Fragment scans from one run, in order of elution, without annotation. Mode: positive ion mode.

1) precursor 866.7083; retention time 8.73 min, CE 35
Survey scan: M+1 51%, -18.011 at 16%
95.085 (62.27) 133.086 (100.00) 177.112 (64.77) 247.999 (55.83) 337.750 (54.58)
379.670 (64.20) 477.228 (57.27) 505.389 (70.45) 531.407 (62.12) 611.718 (55.68)

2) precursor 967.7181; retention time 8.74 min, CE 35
121.163 (6.96) 133.086 (13.38) 139.111 (6.62) 161.930 (7.52) 171.175 (6.97)
402.413 (7.51) 494.396 (10.29) 667.323 (8.67) 882.762 (9.11) 967.720 (100.00)

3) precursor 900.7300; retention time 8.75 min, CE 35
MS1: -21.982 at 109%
107.085 (72.30) 112.909 (47.86) 160.001 (84.72) 227.179 (62.76) 243.771 (66.78)
356.053 (68.88) 366.378 (82.49) 372.161 (79.41) 433.253 (80.39) 629.472 (100.00)

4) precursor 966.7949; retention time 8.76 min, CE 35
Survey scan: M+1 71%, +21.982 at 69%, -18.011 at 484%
121.101 (31.15) 142.160 (34.57) 179.013 (31.67) 181.818 (37.18) 466.886 (42.94)
517.802 (49.22) 575.503 (100.00) 577.520 (44.36) 595.058 (37.60) 937.485 (49.88)

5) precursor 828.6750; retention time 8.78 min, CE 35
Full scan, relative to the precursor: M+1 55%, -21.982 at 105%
98.077 (17.73) 109.093 (18.80) 184.073 (39.97) 290.780 (31.68) 295.891 (29.70)
396.329 (34.16) 501.359 (100.00) 503.373 (89.55) 531.407 (41.18)

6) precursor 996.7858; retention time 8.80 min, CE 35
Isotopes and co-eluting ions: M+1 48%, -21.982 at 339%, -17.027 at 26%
121.101 (55.83) 139.897 (37.68) 169.802 (39.89) 378.309 (60.29) 435.379 (46.49)
435.418 (50.36) 458.756 (61.99) 575.504 (100.00) 601.521 (73.95)

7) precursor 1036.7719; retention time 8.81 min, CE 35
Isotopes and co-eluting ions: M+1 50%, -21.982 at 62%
115.981 (46.61) 134.826 (60.16) 154.818 (63.62) 176.015 (76.27) 219.232 (84.91)
342.689 (76.27) 352.185 (84.96) 625.669 (100.00) 632.044 (90.38) 827.187 (84.47)

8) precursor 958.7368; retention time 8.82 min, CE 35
121.101 (19.04) 277.216 (29.44) 597.492 (21.69) 599.504 (42.55) 601.518 (47.17)
613.483 (100.00) 615.499 (65.04) 617.514 (59.86) 877.729 (32.84) 895.740 (22.79)

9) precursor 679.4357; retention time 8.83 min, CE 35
129.904 (6.08) 343.056 (28.15) 395.953 (5.40) 399.118 (26.17) 455.182 (28.76)
459.470 (5.43) 511.244 (100.00) 567.305 (29.05) 577.517 (5.50) 679.441 (21.89)

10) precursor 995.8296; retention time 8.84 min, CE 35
111.092 (74.72) 116.055 (69.67) 210.049 (75.09) 426.109 (86.08) 442.423 (80.88)
477.164 (100.00) 674.728 (98.35) 898.961 (89.29) 933.926 (84.79) 989.847 (94.67)

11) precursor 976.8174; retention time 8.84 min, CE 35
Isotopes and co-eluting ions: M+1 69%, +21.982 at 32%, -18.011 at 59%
339.290 (34.22) 491.375 (48.09) 493.392 (44.76) 533.417 (29.36) 575.505 (30.72)
601.521 (100.00) 613.483 (45.43) 631.495 (48.18) 633.510 (34.10) 771.615 (29.22)

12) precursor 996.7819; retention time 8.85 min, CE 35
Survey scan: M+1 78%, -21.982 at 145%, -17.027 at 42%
121.153 (46.81) 122.945 (44.05) 148.155 (44.11) 154.878 (48.76) 176.976 (50.98)
332.062 (58.88) 391.246 (63.02) 575.505 (100.00) 601.519 (99.83) 678.768 (69.93)

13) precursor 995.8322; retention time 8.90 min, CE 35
114.101 (44.98) 146.900 (54.93) 183.924 (55.11) 345.360 (62.81) 419.926 (68.22)
532.107 (68.31) 534.281 (69.37) 833.664 (100.00) 932.774 (82.17) 979.466 (79.97)

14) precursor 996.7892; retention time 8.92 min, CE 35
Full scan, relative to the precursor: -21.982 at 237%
121.101 (45.35) 131.085 (42.48) 225.127 (46.67) 245.256 (46.82) 261.034 (43.06)
268.774 (48.99) 295.982 (50.78) 400.322 (53.60) 575.501 (97.60) 601.517 (100.00)

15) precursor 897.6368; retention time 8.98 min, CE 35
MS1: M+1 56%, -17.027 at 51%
104.107 (3.00) 180.957 (10.08) 198.968 (15.50) 216.979 (3.82) 554.328 (52.15)
612.609 (2.94) 613.401 (2.46) 762.547 (16.89) 792.560 (4.90) 897.637 (100.00)

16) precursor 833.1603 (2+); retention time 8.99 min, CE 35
173.456 (23.71) 173.465 (28.08) 184.073 (12.42) 612.608 (34.62) 613.612 (13.43)
792.559 (11.88) 797.662 (8.83) 833.159 (100.00) 975.623 (12.72) 976.626 (13.00)

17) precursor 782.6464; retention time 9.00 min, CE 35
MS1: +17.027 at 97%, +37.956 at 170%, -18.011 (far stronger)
227.128 (57.37) 313.987 (43.36) 327.858 (43.65) 420.870 (42.33) 483.368 (100.00)
518.743 (44.51) 529.501 (41.24) 603.539 (52.44) 605.545 (45.21) 747.616 (61.82)

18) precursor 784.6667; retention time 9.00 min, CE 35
127.917 (39.77) 141.990 (42.14) 162.062 (41.89) 196.866 (53.47) 225.788 (49.29)
400.251 (59.81) 577.520 (100.00) 641.983 (66.85) 681.154 (79.83) 687.749 (58.06)

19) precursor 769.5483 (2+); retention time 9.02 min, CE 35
133.086 (100.00) 173.463 (49.30) 177.112 (52.43) 184.073 (56.21) 195.099 (25.63)
213.113 (19.84) 221.138 (21.23) 513.356 (37.20) 597.487 (19.65) 734.598 (18.83)

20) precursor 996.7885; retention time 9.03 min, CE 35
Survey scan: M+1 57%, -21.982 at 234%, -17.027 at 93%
105.070 (17.42) 110.091 (15.62) 111.113 (17.32) 121.128 (21.68) 121.920 (27.49)
575.503 (33.06) 601.521 (100.00) 603.531 (58.89) 810.978 (28.52) 908.681 (34.47)

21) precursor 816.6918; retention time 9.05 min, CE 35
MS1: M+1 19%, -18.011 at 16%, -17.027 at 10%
89.060 (2.54) 125.000 (8.62) 133.086 (2.72) 184.074 (100.00) 185.077 (34.59)
186.078 (24.28) 508.410 (2.54) 509.413 (3.43) 579.527 (3.85) 816.696 (6.18)

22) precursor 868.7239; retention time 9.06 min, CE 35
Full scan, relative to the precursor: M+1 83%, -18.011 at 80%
121.142 (55.18) 294.259 (78.86) 368.872 (80.32) 400.826 (82.08) 538.233 (96.09)
589.051 (86.23) 751.584 (78.96) 810.655 (100.00) 816.197 (84.67) 839.132 (80.42)

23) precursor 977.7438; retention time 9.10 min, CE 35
349.425 (4.86) 367.400 (4.43) 385.466 (4.67) 434.082 (4.44) 455.152 (5.35)
500.881 (4.59) 631.496 (4.16) 632.499 (4.58) 695.485 (6.26) 977.740 (100.00)

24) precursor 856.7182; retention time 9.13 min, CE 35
95.085 (74.53) 124.912 (55.47) 128.889 (56.16) 133.087 (57.48) 155.166 (62.93)
195.946 (71.18) 456.861 (80.36) 500.139 (94.77) 578.521 (87.46) 764.482 (100.00)

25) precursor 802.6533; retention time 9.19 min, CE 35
125.000 (6.06) 184.074 (100.00) 185.077 (10.91) 503.375 (9.09) 603.538 (2.84)

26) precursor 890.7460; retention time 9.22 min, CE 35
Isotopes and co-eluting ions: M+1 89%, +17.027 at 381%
137.138 (55.27) 247.131 (74.32) 336.408 (66.75) 348.005 (80.27) 356.860 (85.94)
433.384 (90.09) 530.976 (78.91) 640.601 (75.88) 675.106 (86.23) 878.096 (100.00)

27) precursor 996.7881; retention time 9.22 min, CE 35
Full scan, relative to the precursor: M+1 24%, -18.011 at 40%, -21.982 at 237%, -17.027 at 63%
198.018 (23.79) 229.204 (23.45) 339.288 (31.35) 407.885 (28.97) 475.651 (25.58)
577.519 (31.95) 601.520 (74.70) 603.535 (100.00) 697.501 (48.32) 910.125 (30.27)

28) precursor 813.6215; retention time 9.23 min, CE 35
89.060 (2.23) 125.000 (5.10) 133.086 (2.20) 184.074 (100.00) 813.624 (9.03)

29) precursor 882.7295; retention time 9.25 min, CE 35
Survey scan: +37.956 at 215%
95.085 (47.98) 133.037 (43.95) 154.828 (41.30) 198.116 (46.09) 458.543 (53.17)
473.696 (56.38) 547.480 (51.85) 577.519 (100.00) 603.534 (77.49) 872.947 (54.57)

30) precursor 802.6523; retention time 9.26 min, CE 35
123.080 (2.65) 125.000 (6.57) 165.091 (5.95) 184.073 (100.00) 185.077 (9.61)
339.290 (8.18) 393.301 (3.11) 503.374 (40.72) 603.535 (7.71)

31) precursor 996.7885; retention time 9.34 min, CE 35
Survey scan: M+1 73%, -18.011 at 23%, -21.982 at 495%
193.032 (21.28) 219.088 (23.89) 339.290 (25.04) 379.904 (22.40) 479.562 (26.57)
603.536 (100.00) 621.534 (26.26) 679.508 (22.51) 722.958 (25.42) 737.924 (23.52)

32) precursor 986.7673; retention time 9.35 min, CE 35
494.049 (9.06) 555.520 (9.74) 577.519 (21.67) 601.522 (12.77) 603.536 (12.93)
643.272 (9.68) 756.583 (10.39) 834.063 (9.02) 898.684 (12.87) 986.764 (100.00)

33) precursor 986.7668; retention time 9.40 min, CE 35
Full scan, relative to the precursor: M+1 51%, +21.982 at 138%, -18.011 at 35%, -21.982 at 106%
246.040 (7.42) 339.289 (6.26) 429.668 (6.90) 502.276 (6.68) 575.504 (7.78)
577.518 (13.24) 592.081 (7.79) 603.539 (7.43) 898.682 (20.26) 986.766 (100.00)

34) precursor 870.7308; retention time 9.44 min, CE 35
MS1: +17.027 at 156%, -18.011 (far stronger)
133.157 (41.94) 137.846 (42.14) 149.816 (42.46) 268.853 (49.05) 294.762 (56.45)
304.228 (77.05) 324.112 (55.57) 649.778 (78.47) 822.416 (60.16) 870.721 (100.00)

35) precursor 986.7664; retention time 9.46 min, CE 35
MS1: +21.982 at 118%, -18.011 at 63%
200.862 (6.34) 270.826 (6.86) 483.780 (7.84) 534.639 (6.70) 553.233 (6.76)
557.464 (6.74) 577.520 (13.49) 604.385 (7.40) 898.686 (26.25) 986.763 (100.00)

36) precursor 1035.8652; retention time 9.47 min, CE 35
105.073 (51.77) 150.109 (62.39) 154.923 (89.02) 155.931 (67.20) 236.732 (76.68)
357.094 (90.65) 400.061 (94.19) 435.371 (98.19) 514.778 (99.09) 812.978 (100.00)

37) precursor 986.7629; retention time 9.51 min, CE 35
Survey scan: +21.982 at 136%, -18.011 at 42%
601.520 (10.40) 603.534 (11.30) 605.536 (6.68) 777.403 (7.45) 824.184 (7.68)
858.344 (6.67) 898.687 (13.09) 922.498 (8.16) 928.358 (6.87) 986.761 (100.00)

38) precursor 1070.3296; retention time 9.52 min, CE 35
225.043 (21.77) 281.051 (15.70) 285.010 (71.63) 299.062 (61.08) 342.998 (13.78)
355.071 (100.00) 359.029 (52.49) 371.103 (44.14) 429.089 (58.35) 896.650 (13.44)

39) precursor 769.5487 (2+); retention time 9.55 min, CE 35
133.086 (100.00) 147.352 (22.05) 147.362 (30.79) 173.464 (58.79) 177.112 (53.37)
341.342 (29.39) 385.368 (20.47) 495.397 (22.74) 496.398 (19.69) 769.544 (32.67)

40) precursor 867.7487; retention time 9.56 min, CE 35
91.919 (19.68) 93.118 (19.62) 105.957 (17.74) 196.222 (26.81) 290.863 (30.96)
503.299 (30.40) 510.013 (29.44) 543.405 (58.94) 603.535 (100.00) 707.411 (39.06)

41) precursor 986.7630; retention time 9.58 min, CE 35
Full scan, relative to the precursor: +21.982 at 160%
265.250 (6.94) 329.286 (7.42) 452.555 (6.84) 461.839 (7.07) 601.856 (6.96)
609.963 (10.93) 670.610 (7.45) 687.245 (7.47) 898.676 (12.92) 986.761 (100.00)

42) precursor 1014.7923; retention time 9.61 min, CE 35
100.120 (24.02) 134.839 (28.17) 149.837 (34.59) 217.122 (35.60) 575.502 (41.89)
601.519 (67.29) 603.537 (51.17) 1014.801 (100.00)

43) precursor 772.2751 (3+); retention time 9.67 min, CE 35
167.056 (18.19) 173.458 (12.82) 221.085 (12.34) 225.043 (43.48) 227.022 (6.03)
239.095 (100.00) 295.104 (38.60) 299.062 (45.65) 313.114 (6.02) 369.123 (44.29)

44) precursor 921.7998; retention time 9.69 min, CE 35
117.091 (62.15) 129.924 (65.69) 133.086 (89.99) 161.095 (68.80) 260.074 (80.42)
367.885 (85.23) 577.518 (100.00) 799.074 (77.45) 799.166 (93.34) 806.267 (97.57)

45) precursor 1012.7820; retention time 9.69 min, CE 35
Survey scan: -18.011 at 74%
234.064 (7.62) 255.173 (8.15) 555.815 (8.28) 564.649 (11.02) 575.505 (10.56)
603.535 (15.48) 731.354 (12.84) 804.567 (9.55) 924.693 (21.61) 1012.778 (100.00)

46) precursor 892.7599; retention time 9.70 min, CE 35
174.025 (33.45) 294.315 (39.75) 365.124 (33.69) 456.122 (36.16) 466.329 (100.00)
507.406 (55.96) 519.037 (35.84) 589.490 (38.13) 603.537 (44.53) 703.588 (37.30)

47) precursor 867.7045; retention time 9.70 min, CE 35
121.101 (5.04) 141.994 (4.43) 159.886 (5.22) 175.828 (5.25) 184.073 (8.22)
384.462 (6.06) 387.943 (5.68) 837.683 (7.81) 838.675 (7.45) 867.697 (100.00)

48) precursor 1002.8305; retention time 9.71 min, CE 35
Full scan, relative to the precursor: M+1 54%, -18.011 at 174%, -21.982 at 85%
98.880 (36.18) 103.121 (44.63) 121.034 (42.36) 174.990 (52.05) 241.775 (67.14)
345.391 (64.21) 388.740 (66.89) 777.504 (100.00)

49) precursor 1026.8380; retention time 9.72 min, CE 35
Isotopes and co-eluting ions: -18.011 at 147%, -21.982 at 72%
111.091 (100.00) 266.802 (49.10) 274.701 (54.05) 312.286 (47.24) 391.716 (43.58)
588.574 (52.44) 624.230 (52.34)

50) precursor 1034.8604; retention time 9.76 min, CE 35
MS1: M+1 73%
150.977 (73.63) 218.913 (74.66) 318.724 (96.78) 360.098 (92.92) 603.534 (100.00)
607.628 (89.79) 721.407 (88.04) 722.576 (80.27) 739.167 (98.63) 866.029 (95.46)

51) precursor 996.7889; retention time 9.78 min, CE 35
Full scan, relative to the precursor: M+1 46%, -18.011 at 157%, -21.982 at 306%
111.092 (5.14) 160.072 (3.55) 201.130 (3.67) 211.889 (4.01) 217.097 (3.95)
573.292 (5.31) 603.536 (6.15) 714.533 (5.44) 716.549 (5.39) 996.791 (100.00)

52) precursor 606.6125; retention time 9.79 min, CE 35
87.044 (41.99) 89.060 (100.00) 95.086 (36.12) 133.086 (58.25) 239.149 (46.94)
264.269 (95.88) 265.273 (92.99) 266.276 (47.97) 485.700 (32.11) 588.602 (63.85)

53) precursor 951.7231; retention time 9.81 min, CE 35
111.092 (14.21) 223.064 (6.81) 326.851 (5.86) 603.536 (7.15) 604.540 (7.48)
606.551 (6.08) 634.511 (8.51) 816.885 (6.25) 925.685 (6.16) 951.722 (100.00)

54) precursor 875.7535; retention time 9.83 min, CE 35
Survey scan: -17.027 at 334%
95.086 (40.64) 261.222 (50.56) 262.225 (38.57) 334.243 (37.07) 338.272 (40.66)
520.613 (35.20) 562.495 (43.92) 572.477 (45.99) 598.493 (54.65) 840.713 (100.00)

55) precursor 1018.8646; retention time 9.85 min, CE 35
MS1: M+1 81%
191.026 (72.80) 255.050 (89.60) 302.361 (83.64) 344.005 (83.40) 344.097 (92.63)
360.309 (96.88) 631.949 (83.74) 744.565 (89.65) 807.516 (100.00) 961.740 (98.54)

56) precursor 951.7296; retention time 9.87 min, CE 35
328.015 (7.80) 357.375 (7.56) 493.387 (8.56) 536.580 (6.99) 577.516 (8.75)
604.540 (8.19) 606.554 (9.12) 774.892 (8.11) 914.757 (7.50) 951.722 (100.00)

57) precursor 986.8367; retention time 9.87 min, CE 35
202.150 (62.33) 227.218 (66.10) 230.196 (66.02) 339.291 (60.92) 374.783 (64.62)
577.517 (100.00) 603.533 (66.91) 625.519 (79.00) 695.145 (70.32) 979.983 (70.28)

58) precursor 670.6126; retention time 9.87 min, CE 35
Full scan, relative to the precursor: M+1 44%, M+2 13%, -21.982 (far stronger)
670.478 (0.66) 670.504 (0.53) 670.612 (100.00) 670.746 (0.74)

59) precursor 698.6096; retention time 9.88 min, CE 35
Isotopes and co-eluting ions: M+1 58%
81.070 (7.81) 95.086 (8.82) 109.102 (8.34) 135.118 (9.86) 147.118 (13.96)
149.134 (5.74) 161.134 (14.54) 175.150 (7.03) 243.213 (5.76) 369.356 (100.00)

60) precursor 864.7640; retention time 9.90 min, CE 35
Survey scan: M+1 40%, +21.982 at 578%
133.086 (86.23) 300.363 (84.52) 444.311 (82.62) 465.356 (100.00) 473.064 (82.52)
490.393 (89.16) 533.419 (84.13) 577.520 (93.99) 735.005 (82.67) 758.244 (87.35)

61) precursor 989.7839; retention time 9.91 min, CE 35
103.868 (5.33) 133.086 (9.95) 227.274 (8.91) 575.505 (10.77) 576.507 (14.81)
599.496 (10.89) 604.546 (9.98) 901.702 (18.86) 981.329 (10.38) 989.784 (100.00)

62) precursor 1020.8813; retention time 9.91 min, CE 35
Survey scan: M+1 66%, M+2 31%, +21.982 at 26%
277.217 (17.65) 414.766 (13.59) 491.372 (19.20) 493.390 (48.85) 533.421 (37.94)
590.892 (13.93) 603.535 (52.98) 615.498 (100.00) 773.630 (31.05) 963.608 (15.23)

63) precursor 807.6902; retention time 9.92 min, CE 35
156.904 (16.63) 186.058 (50.24) 186.204 (14.55) 322.765 (23.01) 505.751 (18.79)
508.408 (45.68) 534.423 (31.52) 545.904 (22.33) 578.523 (44.26) 671.615 (100.00)

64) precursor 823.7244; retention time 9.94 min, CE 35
147.841 (66.89) 152.012 (73.54) 166.158 (81.49) 228.901 (80.42) 312.151 (78.66)
423.658 (87.35) 505.829 (83.69) 508.818 (84.08) 677.938 (89.06) 759.358 (100.00)

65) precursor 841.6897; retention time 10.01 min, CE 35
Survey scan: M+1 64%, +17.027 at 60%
184.073 (5.89) 227.200 (3.27) 234.957 (3.90) 406.800 (4.40) 449.470 (3.16)
456.038 (3.45) 585.453 (5.27) 604.590 (3.64) 613.476 (3.75) 841.690 (100.00)

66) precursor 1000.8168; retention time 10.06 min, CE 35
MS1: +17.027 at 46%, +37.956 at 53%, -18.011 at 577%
111.092 (24.58) 256.865 (12.87) 309.222 (13.21) 345.160 (12.89) 373.873 (12.18)
416.476 (13.07) 620.808 (13.29) 680.398 (14.01) 708.133 (13.31) 1000.813 (100.00)

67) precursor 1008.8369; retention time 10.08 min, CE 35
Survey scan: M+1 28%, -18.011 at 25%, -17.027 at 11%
133.086 (70.31) 172.221 (55.03) 284.043 (56.49) 377.045 (57.71) 578.474 (60.11)
605.545 (92.82) 616.497 (62.01) 617.508 (100.00) 774.630 (64.50) 796.799 (57.52)

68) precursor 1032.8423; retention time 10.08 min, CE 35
225.175 (55.96) 236.236 (58.30) 309.141 (69.14) 309.215 (64.16) 381.889 (55.27)
603.533 (100.00) 657.156 (65.43) 700.878 (51.95) 706.288 (58.54) 736.903 (57.57)

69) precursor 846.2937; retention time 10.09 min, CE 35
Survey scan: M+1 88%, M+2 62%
149.045 (31.62) 167.056 (30.66) 221.085 (64.16) 225.043 (91.99) 227.022 (12.16)
239.095 (100.00) 281.051 (14.55) 295.104 (50.78) 299.062 (68.36) 369.123 (46.44)

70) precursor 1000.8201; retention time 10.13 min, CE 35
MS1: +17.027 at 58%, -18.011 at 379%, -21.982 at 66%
111.092 (53.66) 160.902 (20.86) 188.049 (24.13) 345.198 (26.68) 361.071 (22.47)
698.333 (28.78) 744.673 (27.29) 836.632 (28.59) 846.742 (32.42) 1000.815 (100.00)

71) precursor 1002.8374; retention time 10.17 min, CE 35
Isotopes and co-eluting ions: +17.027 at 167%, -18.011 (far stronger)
103.887 (30.86) 155.842 (42.16) 189.033 (37.40) 239.904 (47.97) 258.789 (46.90)
605.550 (93.16) 1002.828 (100.00)

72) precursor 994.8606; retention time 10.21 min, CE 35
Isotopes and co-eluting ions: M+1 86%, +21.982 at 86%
467.376 (43.09) 493.386 (75.24) 494.395 (100.00) 495.397 (76.17) 534.423 (42.29)
577.521 (53.08) 604.534 (46.41) 615.495 (46.58) 616.502 (42.48) 775.636 (52.54)

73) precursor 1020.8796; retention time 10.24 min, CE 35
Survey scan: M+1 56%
99.047 (24.01) 120.143 (22.46) 125.909 (23.85) 132.996 (25.00) 196.185 (31.25)
224.746 (30.79) 493.390 (37.04) 543.367 (37.82) 603.536 (100.00) 615.496 (55.18)

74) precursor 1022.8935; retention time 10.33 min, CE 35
101.973 (59.29) 123.081 (68.01) 148.087 (69.76) 149.989 (81.68) 187.171 (70.17)
286.993 (78.25) 399.325 (89.29) 537.839 (100.00)

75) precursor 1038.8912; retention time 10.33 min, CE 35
132.122 (60.90) 133.086 (79.37) 146.131 (61.64) 196.769 (56.86) 245.247 (77.02)
255.042 (67.77) 468.005 (73.94) 654.451 (85.24) 731.997 (78.85) 816.680 (100.00)

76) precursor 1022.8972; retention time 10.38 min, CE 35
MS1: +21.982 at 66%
135.026 (32.36) 141.907 (38.08) 165.890 (36.25) 448.118 (45.64) 773.730 (50.69)
849.657 (100.00) 939.944 (53.15)

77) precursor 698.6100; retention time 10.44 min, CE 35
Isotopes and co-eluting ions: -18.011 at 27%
81.070 (7.90) 95.086 (11.23) 109.102 (10.88) 121.102 (5.71) 135.118 (10.02)
147.118 (21.91) 149.134 (6.63) 161.134 (18.09) 175.150 (7.80) 369.356 (100.00)

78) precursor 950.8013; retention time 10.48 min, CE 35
95.086 (39.77) 201.993 (30.40) 280.346 (29.17) 300.144 (64.70) 493.389 (36.38)
577.519 (47.05) 589.516 (33.35) 603.535 (60.06) 605.553 (100.00) 626.098 (31.30)

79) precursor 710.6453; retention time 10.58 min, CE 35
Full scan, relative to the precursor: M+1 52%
95.086 (5.79) 109.102 (4.71) 135.118 (5.63) 147.118 (9.28) 149.134 (4.45)
161.134 (10.80) 175.150 (4.35) 243.213 (4.20) 369.356 (100.00) 437.367 (4.53)

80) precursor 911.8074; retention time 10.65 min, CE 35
335.219 (39.95) 389.064 (37.62) 446.489 (37.73) 575.504 (46.70) 576.507 (100.00)
577.512 (53.55) 578.513 (40.62) 579.527 (51.50) 580.531 (41.92) 620.528 (50.14)

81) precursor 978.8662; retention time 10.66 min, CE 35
218.160 (62.40) 255.025 (55.47) 309.859 (59.86) 356.173 (68.99) 603.533 (67.24)
687.323 (60.60) 752.600 (66.85) 778.162 (75.88) 893.722 (100.00) 920.739 (66.46)

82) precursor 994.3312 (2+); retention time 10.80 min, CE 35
167.056 (19.12) 173.459 (39.82) 221.085 (14.94) 225.043 (47.80) 227.023 (6.56)
239.095 (100.00) 295.104 (39.67) 299.062 (52.15) 369.124 (38.40) 603.537 (7.01)

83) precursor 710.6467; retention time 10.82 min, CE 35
89.060 (48.39) 133.087 (23.21) 369.356 (51.12) 370.358 (27.54) 383.335 (100.00)
384.149 (20.94) 496.274 (58.15) 497.275 (32.23) 609.403 (66.85) 665.469 (84.91)

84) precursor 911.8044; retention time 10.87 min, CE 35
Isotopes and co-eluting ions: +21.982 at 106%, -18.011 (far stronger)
186.021 (67.84) 283.876 (56.73) 314.278 (56.92) 336.826 (64.65) 416.846 (72.76)
580.535 (85.45) 599.495 (63.26) 600.514 (100.00) 603.524 (67.08) 846.606 (77.81)

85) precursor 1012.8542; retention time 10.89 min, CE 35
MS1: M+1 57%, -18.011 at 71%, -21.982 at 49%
217.071 (76.61) 403.251 (100.00) 416.934 (90.19) 460.780 (96.00) 552.187 (94.43)
702.914 (92.72)

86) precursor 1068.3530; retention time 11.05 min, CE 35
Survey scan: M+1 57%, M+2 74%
149.045 (21.58) 167.055 (30.83) 221.085 (65.82) 225.043 (93.21) 227.022 (14.70)
239.095 (100.00) 281.051 (10.49) 295.103 (50.15) 299.062 (53.12) 369.124 (35.33)

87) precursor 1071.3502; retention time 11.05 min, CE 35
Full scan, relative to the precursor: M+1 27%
149.045 (27.03) 167.056 (28.39) 221.085 (53.56) 225.043 (88.04) 227.023 (27.64)
239.095 (100.00) 295.103 (42.14) 296.104 (29.13) 299.062 (38.50) 300.062 (32.30)

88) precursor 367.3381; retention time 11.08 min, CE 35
88.003 (47.44) 126.045 (47.09) 134.038 (50.88) 145.101 (56.54) 155.934 (47.36)
182.932 (44.70) 367.337 (100.00)

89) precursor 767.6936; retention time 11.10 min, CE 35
109.074 (47.72) 125.831 (35.98) 145.979 (40.04) 169.172 (44.42) 243.247 (44.80)
265.789 (44.09) 376.001 (50.64) 467.402 (100.00) 482.679 (50.11) 692.535 (56.32)

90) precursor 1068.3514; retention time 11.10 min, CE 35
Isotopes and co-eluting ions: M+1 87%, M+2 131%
149.045 (33.50) 167.056 (35.79) 221.085 (80.32) 225.043 (88.13) 227.023 (22.38)
239.095 (100.00) 281.052 (21.00) 295.104 (58.89) 299.062 (57.47) 369.123 (46.51)

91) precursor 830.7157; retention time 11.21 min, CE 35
166.887 (37.77) 228.885 (46.41) 256.244 (45.92) 314.170 (47.53) 522.442 (46.36)
533.454 (100.00) 620.227 (50.24) 650.257 (58.84)

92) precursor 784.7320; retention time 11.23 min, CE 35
95.086 (49.53) 105.994 (46.89) 153.854 (75.78) 220.033 (82.57) 334.171 (86.70)
474.328 (97.98) 588.025 (100.00) 629.045 (95.37)

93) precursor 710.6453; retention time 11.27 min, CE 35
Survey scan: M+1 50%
89.060 (20.43) 133.087 (24.17) 367.340 (17.75) 369.356 (100.00) 440.209 (16.71)
497.276 (31.91) 553.338 (15.00) 609.402 (25.44) 665.467 (48.56) 710.645 (17.00)

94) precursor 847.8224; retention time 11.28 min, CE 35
256.263 (12.25) 264.269 (37.21) 266.284 (16.66) 284.295 (20.32) 520.511 (25.07)
522.525 (100.00) 540.536 (23.29) 625.655 (13.33) 784.754 (30.57) 802.763 (33.71)

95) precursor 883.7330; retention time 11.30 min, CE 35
100.133 (4.77) 118.880 (6.14) 126.913 (6.59) 349.692 (10.60) 454.871 (13.94)
776.311 (10.00) 816.081 (12.13) 829.406 (11.32) 883.738 (100.00)

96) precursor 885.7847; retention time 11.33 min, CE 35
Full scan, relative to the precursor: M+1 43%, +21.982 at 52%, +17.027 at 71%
171.967 (40.31) 182.057 (45.51) 223.061 (44.80) 314.234 (52.25) 376.901 (62.09)
476.225 (52.87) 601.517 (100.00) 631.680 (59.16) 673.839 (53.84) 868.710 (55.87)

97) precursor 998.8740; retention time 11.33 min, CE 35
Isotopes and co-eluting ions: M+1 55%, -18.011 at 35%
120.081 (48.39) 121.131 (54.49) 141.915 (55.27) 156.038 (59.52) 352.783 (69.24)
392.779 (71.14) 476.499 (74.85) 535.291 (77.78) 812.631 (100.00) 970.929 (80.37)

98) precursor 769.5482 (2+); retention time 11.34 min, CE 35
133.086 (100.00) 147.354 (16.64) 147.363 (16.17) 173.459 (57.76) 177.112 (59.38)
221.139 (22.89) 341.343 (20.54) 353.218 (13.79) 385.369 (15.17) 769.547 (24.24)

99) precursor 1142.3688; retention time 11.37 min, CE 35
149.045 (33.01) 167.055 (17.96) 221.085 (72.22) 225.043 (100.00) 227.023 (17.90)
239.095 (92.82) 295.103 (37.28) 299.062 (65.33) 329.322 (13.24) 369.123 (34.96)

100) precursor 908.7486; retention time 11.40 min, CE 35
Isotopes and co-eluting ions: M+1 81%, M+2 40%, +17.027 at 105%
95.085 (71.01) 123.117 (56.92) 133.086 (60.31) 195.237 (41.58) 197.081 (100.00)
268.069 (46.90) 481.220 (50.97) 577.519 (90.08) 815.069 (57.65) 897.218 (58.18)

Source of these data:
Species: Homo sapiens
MS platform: Obitrap ID-X Tribrid
Study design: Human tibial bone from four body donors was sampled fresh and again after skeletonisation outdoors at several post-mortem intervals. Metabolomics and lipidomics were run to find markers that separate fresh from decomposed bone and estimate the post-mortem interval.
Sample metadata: method: reversed-phase C18, positive ESI, lipidomics; time: 2-10 days (fresh, pre-placement); decomposition stage: Fresh; material: tibial bone; clinical group: deceased body donor
Data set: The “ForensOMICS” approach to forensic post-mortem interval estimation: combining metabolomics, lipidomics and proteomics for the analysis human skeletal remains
